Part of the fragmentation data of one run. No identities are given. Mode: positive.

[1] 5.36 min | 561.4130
121.1023 [3]; 124.9912 [3]; 152.9921 [3]; 185.0158 [3]; 211.0222 [3]; 243.1962 [3]; 245.1474 [3]; 266.0690 [3]; 281.2910 [2]; 282.2768 [4]; 283.1156 [3]; 291.0678 [3]; 308.8154 [4]; 309.3314 [2]; 310.3148 [9]; 334.0817 [4]; 335.2742 [3]; 337.2363 [3]; 339.2393 [3]; 348.1910 [4]; 369.3494 [3]; 376.1694 [5]; 383.2859 [2]; 419.1945 [3]; 424.0183 [4]; 469.1619 [4]; 484.3058 [2]; 511.4560 [4]; 526.2480 [3]; 543.3171 [4]; 543.4019 [3]; 558.3983 [5]; 559.0771 [3]; 559.3983 [19]; 559.5223 [2]; 561.4113 [100]

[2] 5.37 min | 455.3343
81.0709 [2]; 83.0883 [2]; 101.0728 [2]; 121.1010 [3]; 150.0733 [2]; 179.1037 [2]; 185.1185 [1]; 193.1707 [3]; 195.1696 [2]; 206.1046 [2]; 220.8669 [1]; 224.2107 [2]; 255.9551 [2]; 271.3000 [2]; 279.1288 [1]; 309.2861 [2]; 313.2468 [2]; 320.2685 [2]; 327.2353 [2]; 340.2219 [3]; 382.3339 [3]; 391.3579 [2]; 392.4655 [3]; 396.3541 [2]; 399.0297 [2]; 403.3787 [2]; 404.2814 [2]; 409.8062 [4]; 410.3655 [2]; 411.2723 [2]; 432.1234 [2]; 437.3621 [2]; 439.3762 [3]; 453.2143 [3]; 453.3440 [2]; 455.3359 [100]

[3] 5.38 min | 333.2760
143.0944 [5]; 156.1373 [4]; 221.1865 [4]; 313.2722 [4]; 323.6972 [5]; 331.1996 [6]; 333.2801 [100]

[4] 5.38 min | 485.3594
115.0757 [10]; 119.0844 [5]; 138.9051 [7]; 144.9164 [6]; 148.8994 [9]; 155.0440 [6]; 185.1190 [10]; 194.9297 [10]; 216.9396 [10]; 219.2047 [9]; 226.9522 [7]; 227.1269 [8]; 229.0677 [8]; 237.1076 [8]; 261.1243 [11]; 263.1531 [8]; 265.1802 [8]; 273.2534 [6]; 292.9008 [12]; 300.1630 [5]; 308.2464 [6]; 321.2351 [10]; 346.2123 [9]; 362.2063 [7]; 397.2364 [6]; 401.1940 [11]; 417.3766 [11]; 418.3699 [18]; 432.3328 [6]; 432.3955 [9]; 433.3617 [5]; 446.3739 [7]; 450.4005 [7]; 451.4115 [8]; 467.3579 [7]; 485.3560 [100]

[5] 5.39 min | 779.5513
139.0418 [8]; 184.0683 [5]; 206.0380 [7]; 315.2241 [6]; 376.2983 [6]; 381.0789 [7]; 382.2920 [7]; 399.2857 [7]; 432.3266 [10]; 433.3357 [4]; 437.1984 [7]; 439.1147 [7]; 479.3568 [5]; 485.8009 [8]; 487.3046 [7]; 497.3962 [4]; 513.2874 [6]; 532.1718 [4]; 537.0684 [5]; 547.2948 [7]; 573.2768 [7]; 606.0822 [6]; 613.0865 [5]; 645.7483 [5]; 647.1713 [4]; 663.3341 [4]; 700.3889 [6]; 721.2499 [5]; 742.1085 [4]; 747.1757 [6]; 758.5967 [5]; 760.4147 [4]; 777.4200 [4]; 777.4808 [8]; 777.5880 [5]; 779.5432 [100]

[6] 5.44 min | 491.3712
80.9480 [1]; 89.0061 [1]; 136.0485 [1]; 140.0697 [1]; 199.0656 [1]; 209.1165 [3]; 210.1185 [1]; 223.9359 [1]; 233.2222 [1]; 235.1289 [1]; 248.1714 [1]; 251.1453 [1]; 281.1008 [1]; 293.2033 [1]; 301.2137 [1]; 303.2267 [2]; 304.2280 [1]; 305.3373 [1]; 321.2372 [1]; 341.1473 [1]; 346.6796 [1]; 349.2340 [2]; 351.2508 [1]; 391.3579 [1]; 415.3919 [1]; 425.2214 [1]; 429.2398 [1]; 434.3320 [1]; 456.3022 [1]; 464.0201 [1]; 473.3179 [1]; 473.3559 [1]; 476.3742 [1]; 488.3341 [1]; 489.3569 [11]; 491.3715 [100]

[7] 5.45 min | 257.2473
83.0469 [8]; 87.0282 [8]; 89.0609 [14]; 95.0868 [7]; 97.0137 [6]; 97.1065 [10]; 103.0760 [8]; 109.0976 [7]; 125.1282 [5]; 129.0945 [7]; 135.1172 [10]; 137.1088 [11]; 153.1373 [16]; 159.1312 [9]; 168.1480 [7]; 173.1550 [16]; 187.1664 [10]; 237.2177 [8]; 240.9238 [9]; 257.2458 [100]

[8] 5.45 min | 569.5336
82.9456 [5]; 117.0707 [5]; 121.0634 [4]; 179.0962 [4]; 195.0972 [4]; 267.1992 [5]; 269.2458 [4]; 283.2829 [9]; 290.1709 [5]; 299.2368 [5]; 299.3074 [7]; 307.1033 [4]; 315.2872 [3]; 328.3400 [5]; 331.3122 [4]; 477.1241 [4]; 486.4389 [4]; 499.4494 [4]; 508.4761 [4]; 526.3096 [8]; 527.3122 [6]; 527.3863 [5]; 527.7159 [4]; 528.3323 [4]; 531.4077 [6]; 535.3282 [6]; 536.3507 [4]; 549.4490 [4]; 551.5167 [7]; 552.5190 [5]; 563.4290 [4]; 566.3810 [7]; 566.4285 [5]; 566.5721 [11]; 567.4039 [11]; 569.5345 [100]

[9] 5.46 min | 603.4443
82.9447 [4]; 85.0290 [5]; 151.1449 [5]; 186.1235 [5]; 259.0220 [4]; 264.1336 [5]; 293.2419 [3]; 314.9446 [4]; 337.2439 [4]; 337.2751 [4]; 349.1188 [4]; 358.2853 [4]; 409.2888 [5]; 447.3529 [7]; 448.3320 [4]; 452.2712 [4]; 459.3960 [3]; 459.4236 [4]; 478.0783 [4]; 484.7151 [4]; 485.2983 [3]; 535.3281 [6]; 537.3365 [4]; 538.3322 [4]; 547.3684 [5]; 562.3613 [4]; 565.3877 [5]; 583.4770 [5]; 585.4327 [5]; 600.4406 [4]; 600.5137 [4]; 601.3076 [4]; 601.3877 [6]; 601.5227 [9]; 601.9250 [4]; 603.4402 [100]

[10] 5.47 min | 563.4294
247.1661 [8]; 282.2810 [4]; 339.2498 [62]; 340.2534 [15]; 341.2623 [2]; 549.4528 [3]; 560.4194 [8]; 561.1323 [3]; 561.4161 [13]; 563.4291 [100]

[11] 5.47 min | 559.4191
247.1646 [7]; 281.2444 [3]; 337.2499 [4]; 339.2493 [100]; 340.2594 [5]; 557.4004 [3]; 557.4545 [6]; 559.4165 [58]

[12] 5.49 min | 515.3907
80.9470 [3]; 149.0464 [2]; 155.1204 [2]; 175.1137 [2]; 179.1182 [2]; 181.0470 [3]; 183.1028 [3]; 199.1702 [4]; 208.1788 [2]; 219.1346 [2]; 223.0848 [2]; 233.1110 [5]; 244.8447 [3]; 256.2659 [4]; 257.2706 [2]; 263.1688 [4]; 264.1686 [3]; 265.1780 [3]; 271.1649 [4]; 282.2197 [3]; 283.2625 [3]; 289.1808 [3]; 341.2701 [2]; 367.9909 [3]; 403.3510 [2]; 431.3951 [2]; 455.3831 [2]; 473.2401 [3]; 473.3626 [2]; 484.0837 [2]; 495.4071 [2]; 502.4471 [2]; 512.5020 [10]; 513.3502 [9]; 513.3935 [5]; 515.3931 [100]

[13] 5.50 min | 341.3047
85.1053 [12]; 97.0993 [8]; 158.9935 [11]; 181.0333 [6]; 181.1564 [9]; 183.0063 [11]; 186.9844 [15]; 223.1064 [6]; 227.0612 [10]; 259.0827 [6]; 267.2690 [11]; 283.2698 [9]; 285.2824 [7]; 297.0944 [7]; 310.0887 [7]; 325.0140 [6]; 339.2742 [10]; 341.3041 [100]

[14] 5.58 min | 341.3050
75.0268 [21]; 83.0846 [13]; 99.1174 [8]; 101.0605 [10]; 110.8418 [6]; 138.1334 [7]; 159.0805 [6]; 231.9050 [8]; 249.2537 [8]; 268.2780 [9]; 301.0311 [6]; 308.1971 [10]; 325.2918 [14]; 327.8994 [7]; 339.1848 [8]; 339.2921 [8]; 341.3085 [100]

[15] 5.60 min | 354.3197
77.0094 [13]; 113.0793 [10]; 119.0533 [7]; 119.0755 [6]; 121.0690 [14]; 127.0935 [6]; 131.0864 [11]; 143.0830 [7]; 147.0864 [6]; 149.0989 [7]; 150.1358 [6]; 153.1101 [9]; 163.1132 [6]; 195.2083 [5]; 209.1535 [4]; 219.2125 [4]; 219.8793 [4]; 233.2270 [7]; 251.0849 [8]; 289.2610 [5]; 295.2668 [14]; 297.2892 [4]; 310.3186 [9]; 311.2667 [6]; 313.2229 [4]; 313.2876 [11]; 314.2946 [16]; 329.3227 [5]; 331.2663 [14]; 331.3029 [100]; 332.3220 [8]; 333.2914 [7]; 333.3432 [4]; 335.2741 [7]; 336.3205 [7]

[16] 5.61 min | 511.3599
80.9484 [4]; 131.0864 [3]; 135.1142 [5]; 150.1002 [4]; 177.1671 [5]; 184.9462 [4]; 195.1364 [4]; 220.9213 [4]; 231.0987 [4]; 232.1671 [6]; 247.1677 [3]; 259.1305 [5]; 259.1901 [7]; 261.1408 [4]; 263.1415 [4]; 279.2270 [7]; 283.2609 [8]; 299.3031 [7]; 305.2482 [4]; 314.8244 [5]; 357.2677 [4]; 381.3166 [6]; 408.8085 [5]; 415.3653 [5]; 417.2126 [4]; 420.3932 [4]; 432.3551 [4]; 448.4271 [5]; 459.4200 [3]; 476.7725 [4]; 490.4441 [8]; 493.4248 [4]; 495.4181 [4]; 508.3184 [4]; 509.2294 [8]; 511.3600 [100]

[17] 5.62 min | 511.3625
81.0722 [5]; 141.0869 [4]; 205.1594 [6]; 231.1550 [6]; 259.1870 [10]; 263.1579 [6]; 279.2314 [5]; 283.2757 [8]; 285.1485 [4]; 312.1641 [4]; 314.2606 [5]; 328.1622 [4]; 341.2547 [3]; 382.2924 [7]; 394.7994 [4]; 397.2760 [5]; 402.2231 [5]; 403.7904 [5]; 421.3586 [4]; 423.1792 [7]; 423.3730 [4]; 423.4078 [4]; 425.1284 [5]; 429.3564 [5]; 436.7984 [6]; 440.4020 [5]; 447.4236 [5]; 449.3634 [4]; 458.4101 [4]; 458.6915 [5]; 491.2975 [4]; 494.4125 [4]; 508.4121 [4]; 509.3317 [5]; 509.4204 [9]; 511.3596 [100]

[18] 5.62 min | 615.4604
140.0688 [3]; 162.9063 [3]; 184.9514 [3]; 187.0328 [3]; 193.1019 [3]; 257.1003 [4]; 279.2323 [3]; 281.2464 [3]; 281.2676 [4]; 282.2561 [3]; 295.2209 [3]; 297.0957 [3]; 299.2608 [4]; 335.2180 [7]; 337.2358 [9]; 339.2481 [11]; 359.0381 [3]; 366.1477 [3]; 391.9706 [3]; 427.1482 [3]; 449.3615 [4]; 459.2212 [3]; 460.1136 [3]; 473.3632 [4]; 567.4559 [3]; 577.2853 [3]; 577.3538 [4]; 578.4932 [3]; 579.3651 [2]; 584.2209 [3]; 598.4548 [3]; 600.4833 [3]; 607.5045 [3]; 612.4319 [5]; 613.4350 [13]; 615.4588 [100]

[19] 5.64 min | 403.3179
80.9495 [7]; 120.9734 [5]; 127.1097 [3]; 137.0588 [5]; 156.9878 [4]; 180.9737 [4]; 185.0643 [5]; 191.9613 [3]; 223.1670 [3]; 235.2428 [6]; 237.1776 [3]; 325.8084 [4]; 327.3412 [5]; 335.2561 [4]; 338.9924 [7]; 363.2542 [3]; 371.2736 [7]; 371.7918 [5]; 379.2767 [8]; 389.3465 [5]; 389.8463 [5]; 392.8343 [7]; 401.3229 [4]; 403.3170 [100]

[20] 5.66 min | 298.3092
153.1264 [5]; 207.1806 [7]; 231.9565 [6]; 270.2776 [6]; 275.0874 [5]; 282.2784 [8]; 298.3089 [100]

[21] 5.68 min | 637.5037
147.0785 [7]; 148.0819 [9]; 177.0886 [7]; 185.0179 [11]; 196.1038 [8]; 207.0096 [7]; 211.9775 [7]; 233.9915 [9]; 282.9080 [9]; 283.2590 [7]; 287.1640 [7]; 288.0007 [11]; 290.0731 [7]; 312.2952 [7]; 340.1841 [9]; 341.2822 [18]; 344.7629 [7]; 357.1999 [10]; 376.2805 [11]; 407.2039 [6]; 435.1992 [10]; 445.3695 [8]; 460.4101 [13]; 473.3638 [9]; 504.3775 [7]; 525.3101 [7]; 597.3828 [7]; 598.3710 [7]; 598.5048 [7]; 601.3613 [9]; 616.4398 [10]; 628.6528 [7]; 634.4797 [9]; 635.3711 [17]; 635.4854 [56]; 637.5022 [100]

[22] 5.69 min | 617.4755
185.1559 [2]; 244.1688 [2]; 279.2307 [2]; 281.2433 [3]; 287.9421 [2]; 295.3621 [2]; 299.2576 [7]; 300.2626 [2]; 333.2977 [2]; 335.2203 [4]; 336.2191 [3]; 337.2318 [5]; 338.2415 [2]; 339.2478 [4]; 340.2482 [2]; 370.9491 [2]; 393.9667 [3]; 469.3343 [2]; 477.9813 [4]; 506.2232 [2]; 540.0093 [9]; 541.0103 [3]; 559.3466 [2]; 597.4524 [2]; 614.4489 [3]; 614.5429 [2]; 615.4617 [54]; 617.4734 [100]

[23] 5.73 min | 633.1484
107.9668 [2]; 183.0508 [2]; 189.1677 [2]; 202.0708 [2]; 205.1981 [2]; 223.0602 [5]; 225.0667 [2]; 227.0705 [3]; 273.1518 [3]; 278.8228 [2]; 299.0636 [3]; 333.2035 [2]; 335.1646 [3]; 337.2326 [2]; 355.0671 [7]; 356.0661 [5]; 357.0695 [3]; 358.0765 [3]; 359.0378 [2]; 360.0265 [2]; 361.0278 [2]; 361.8023 [3]; 371.1073 [5]; 372.0959 [7]; 375.0922 [2]; 405.2943 [3]; 438.1204 [2]; 459.3385 [2]; 586.8704 [2]; 630.5040 [2]; 630.5535 [3]; 630.7328 [3]; 631.2493 [2]; 631.3975 [2]; 631.4582 [3]; 633.1522 [100]

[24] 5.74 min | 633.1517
143.1058 [2]; 223.0576 [2]; 279.0938 [2]; 281.2416 [3]; 282.0958 [2]; 287.0027 [3]; 296.2356 [2]; 297.0769 [4]; 302.0564 [2]; 320.8889 [2]; 327.9901 [2]; 331.2127 [2]; 339.2499 [2]; 355.0769 [2]; 357.0685 [9]; 357.2083 [2]; 362.0407 [2]; 371.1015 [2]; 372.1122 [4]; 373.0984 [8]; 374.1047 [5]; 410.2409 [2]; 429.0917 [2]; 431.0900 [3]; 447.1224 [2]; 448.1309 [2]; 458.3206 [2]; 469.3161 [2]; 520.1561 [2]; 572.3724 [2]; 575.3774 [2]; 596.4609 [2]; 615.4653 [3]; 630.4821 [3]; 631.4847 [4]; 633.1494 [100]

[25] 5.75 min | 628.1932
85.1045 [8]; 175.1441 [8]; 207.0312 [13]; 223.0649 [40]; 225.0428 [20]; 248.1729 [11]; 267.0020 [18]; 281.0475 [18]; 297.0797 [9]; 299.0622 [19]; 331.0972 [27]; 339.8712 [9]; 354.8421 [10]; 355.0692 [100]; 355.9357 [7]; 356.0707 [33]; 357.0634 [11]; 358.0762 [7]; 359.0362 [10]; 371.1006 [90]; 372.0976 [29]; 373.1055 [28]; 429.0882 [9]; 430.0837 [9]; 445.1206 [17]; 446.1131 [13]; 447.1232 [13]; 452.2678 [7]; 457.3163 [9]; 470.7231 [8]; 505.3483 [7]; 543.0377 [7]; 584.5452 [7]; 585.3788 [7]; 591.3710 [9]; 625.0416 [13]

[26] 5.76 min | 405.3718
81.0727 [5]; 85.0669 [5]; 95.0877 [5]; 121.1010 [5]; 152.1503 [4]; 165.1658 [7]; 173.1285 [11]; 179.1767 [7]; 191.1441 [6]; 197.0622 [4]; 221.2300 [6]; 223.1781 [5]; 244.0506 [4]; 245.2185 [5]; 249.1540 [5]; 249.2457 [8]; 250.2661 [5]; 251.1349 [3]; 288.9295 [4]; 293.2437 [9]; 294.2447 [3]; 305.2151 [3]; 307.2203 [5]; 321.2809 [10]; 323.1156 [4]; 329.2133 [3]; 335.1072 [4]; 339.1638 [4]; 360.3174 [9]; 365.2990 [5]; 385.3394 [4]; 387.3553 [4]; 391.3497 [6]; 403.2216 [3]; 403.3151 [7]; 405.3719 [100]

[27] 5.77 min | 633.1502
229.0305 [10]; 291.1932 [8]; 301.0672 [8]; 313.0890 [11]; 329.2351 [18]; 331.1042 [42]; 332.1027 [22]; 335.2181 [12]; 339.1969 [8]; 341.2164 [8]; 344.1045 [16]; 353.2132 [12]; 353.2851 [8]; 372.1026 [8]; 377.3282 [9]; 431.0906 [8]; 433.9975 [9]; 502.2373 [12]; 513.3228 [8]; 543.7214 [8]; 557.4370 [9]; 563.3760 [9]; 579.3402 [10]; 585.2292 [9]; 587.4434 [8]; 595.4266 [8]; 598.4993 [9]; 615.4606 [9]; 616.4629 [18]; 617.4689 [8]; 630.2353 [14]; 630.4327 [10]; 631.4064 [17]; 631.4524 [59]; 631.5012 [10]; 633.1515 [100]

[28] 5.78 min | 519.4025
103.0693 [3]; 163.1153 [3]; 167.0306 [4]; 219.1395 [3]; 237.1189 [3]; 237.1436 [5]; 239.1613 [100]; 240.1656 [12]; 247.1574 [4]; 253.0928 [3]; 257.1705 [5]; 267.1980 [3]; 293.2084 [9]; 303.2300 [18]; 305.2474 [4]; 321.2241 [4]; 321.2517 [6]; 329.2380 [3]; 373.2652 [3]; 377.2629 [22]; 377.3442 [5]; 378.2721 [4]; 379.2668 [5]; 391.2998 [5]; 393.2974 [6]; 412.2997 [3]; 459.4276 [3]; 469.4306 [5]; 497.2826 [3]; 499.4247 [3]; 503.4140 [8]; 505.4246 [7]; 517.2311 [3]; 517.2972 [3]; 517.3901 [32]; 519.3998 [99]

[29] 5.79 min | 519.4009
237.1430 [6]; 239.1620 [100]; 240.1672 [15]; 263.1626 [5]; 265.1746 [4]; 279.2298 [4]; 293.2129 [8]; 303.2321 [26]; 304.2414 [6]; 305.2368 [4]; 319.1971 [3]; 321.2286 [3]; 349.3089 [3]; 377.2676 [11]; 487.4148 [3]; 503.4152 [9]; 516.3752 [3]; 516.4203 [7]; 517.3197 [7]; 517.3876 [12]; 519.4025 [97]

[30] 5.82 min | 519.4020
76.0087 [3]; 98.1086 [5]; 99.0432 [4]; 109.1028 [4]; 149.1319 [4]; 207.1786 [5]; 220.0250 [5]; 221.1479 [4]; 237.1485 [6]; 239.1623 [83]; 240.1589 [11]; 245.2283 [4]; 287.2257 [4]; 287.2693 [4]; 303.2270 [7]; 321.2437 [3]; 331.2756 [4]; 347.3019 [4]; 351.2904 [6]; 388.2762 [4]; 393.2981 [4]; 404.3660 [5]; 437.0911 [4]; 449.3986 [4]; 483.3618 [3]; 485.4008 [3]; 486.1194 [5]; 487.4115 [6]; 503.4200 [15]; 504.4230 [4]; 504.4507 [3]; 505.4299 [10]; 506.4097 [3]; 517.3768 [11]; 517.4036 [9]; 519.4000 [100]

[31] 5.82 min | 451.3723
125.1376 [4]; 158.9927 [3]; 165.1275 [4]; 193.0825 [3]; 193.1647 [3]; 249.0714 [2]; 267.1329 [3]; 279.2380 [3]; 295.8799 [4]; 305.2084 [3]; 307.2574 [3]; 335.9331 [3]; 336.0843 [3]; 389.3360 [3]; 389.3685 [3]; 392.3545 [2]; 405.3733 [5]; 416.3738 [3]; 417.3722 [3]; 418.3546 [3]; 426.8021 [3]; 427.1945 [4]; 433.4161 [3]; 435.3478 [3]; 449.1892 [2]; 449.3506 [4]; 449.3973 [2]; 449.7368 [3]; 451.3777 [100]

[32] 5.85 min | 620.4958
229.9218 [4]; 290.9279 [3]; 331.9544 [5]; 337.2360 [11]; 339.2497 [23]; 340.2515 [3]; 393.9727 [4]; 477.9951 [3]; 540.0023 [10]; 617.4762 [100]; 618.4819 [51]; 620.4952 [25]

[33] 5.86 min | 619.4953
254.9229 [3]; 335.2227 [3]; 337.2361 [13]; 339.2480 [14]; 475.9945 [3]; 477.9920 [4]; 540.0056 [20]; 558.0130 [7]; 616.4661 [10]; 617.4756 [100]; 619.4901 [88]

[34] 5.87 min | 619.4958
229.9212 [3]; 331.9527 [4]; 337.2299 [7]; 338.2324 [5]; 339.2508 [18]; 393.9619 [4]; 475.9937 [4]; 540.0125 [8]; 558.0182 [6]; 577.4589 [4]; 616.4678 [11]; 617.4763 [100]; 619.4907 [98]

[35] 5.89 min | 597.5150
121.1020 [26]; 161.1307 [25]; 163.1454 [20]; 165.1658 [14]; 167.1403 [18]; 181.1964 [13]; 183.1410 [14]; 189.1621 [15]; 203.1810 [15]; 223.1676 [15]; 263.2364 [43]; 277.2109 [19]; 279.2297 [59]; 280.2384 [14]; 281.2518 [19]; 316.2025 [22]; 318.2122 [15]; 391.3556 [41]; 405.3787 [40]; 419.3459 [15]; 419.3845 [15]; 421.3639 [18]; 423.3820 [26]; 435.3537 [22]; 501.4269 [14]; 531.4725 [15]; 543.4705 [14]; 559.4731 [62]; 561.4868 [54]; 562.5007 [51]; 563.4964 [14]; 577.4863 [34]; 578.4839 [41]; 579.5031 [100]; 595.4417 [36]; 595.4962 [30]

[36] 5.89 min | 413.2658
119.0763 [8]; 189.0175 [10]; 195.0959 [7]; 247.0492 [7]; 285.0777 [5]; 301.1412 [33]; 304.0765 [9]; 354.3433 [8]; 389.1834 [4]; 393.1985 [5]; 397.3134 [7]; 413.2651 [100]

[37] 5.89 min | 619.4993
204.9720 [3]; 290.9225 [3]; 319.2291 [4]; 337.2377 [10]; 338.2344 [5]; 339.2463 [17]; 340.2554 [9]; 393.9702 [6]; 413.9766 [5]; 477.9923 [4]; 540.0016 [13]; 541.0075 [5]; 558.0118 [6]; 616.4623 [11]; 617.4767 [94]; 619.4904 [100]

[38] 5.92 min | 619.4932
227.9240 [2]; 245.9371 [1]; 267.9373 [2]; 289.9476 [1]; 319.2248 [1]; 337.2343 [5]; 338.2365 [2]; 339.2508 [23]; 340.2546 [5]; 341.2602 [1]; 353.9516 [1]; 393.9670 [1]; 413.9628 [1]; 477.9901 [4]; 540.0046 [6]; 558.0081 [1]; 616.4622 [3]; 617.4743 [33]; 619.4914 [100]

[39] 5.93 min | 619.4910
269.9364 [1]; 290.9197 [1]; 291.9350 [1]; 331.9547 [1]; 333.9520 [1]; 337.2328 [4]; 338.2420 [1]; 339.2505 [24]; 340.2505 [4]; 341.2494 [1]; 455.9851 [1]; 475.9913 [1]; 477.9917 [2]; 540.0027 [2]; 558.0137 [2]; 616.4626 [4]; 617.4751 [26]; 619.4909 [100]

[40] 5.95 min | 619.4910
329.9578 [1]; 337.2343 [4]; 339.2498 [27]; 340.2546 [7]; 341.2585 [1]; 393.9677 [1]; 415.9713 [1]; 455.9816 [1]; 477.9855 [1]; 540.0070 [4]; 559.0192 [1]; 616.4630 [2]; 617.4772 [19]; 619.4910 [100]

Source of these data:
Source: Homo sapiens
MS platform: maXis
Dataset: DrugMetabolism
Keywords: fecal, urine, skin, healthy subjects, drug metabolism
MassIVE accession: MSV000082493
